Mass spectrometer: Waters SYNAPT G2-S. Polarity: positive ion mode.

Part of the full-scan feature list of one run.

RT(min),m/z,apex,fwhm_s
4.74,270.908,7.0e2,76
4.74,102.014,6.9e2,164
4.74,150.915,6.3e2,28
4.74,365.103,5.2e2,125
4.74,209.946,4.7e2,44
4.74,177.949,4.3e2,81
4.74,357.841,4.1e2,104
4.74,169.933,3.3e2,76
4.74,833.742,2.3e2,48
4.74,174.128,1.4e2,40
4.80,236.939,2.6e3,200
4.80,250.900,1.9e3,217
4.80,213.923,6.5e2,64
4.80,138.964,4.9e2,28
4.80,269.919,3.0e2,43
4.80,101.959,2.4e2,41
4.80,105.954,2.3e2,51
4.80,162.938,2.1e2,31
4.80,145.931,2.1e2,44
4.80,133.976,2.0e2,88
4.80,230.891,2.0e2,129
4.80,166.085,1.9e2,31
4.80,246.860,1.7e2,48
4.86,181.934,1.1e3,43
4.86,135.993,6.9e2,92
4.86,301.074,4.2e2,109
4.86,270.887,4.0e2,92
4.86,288.922,3.5e2,64
4.86,177.128,3.5e2,23
4.86,101.965,3.4e2,160
4.86,197.907,2.8e2,104
4.86,771.776,2.7e2,36
4.86,181.986,1.4e2,25
4.94,117.935,1.4e3,249
4.94,405.242,9.8e2,40
4.94,159.958,4.7e2,92
4.94,143.960,4.0e2,64
4.94,210.933,3.8e2,48
4.94,275.890,3.6e2,48
4.94,158.004,1.8e2,33
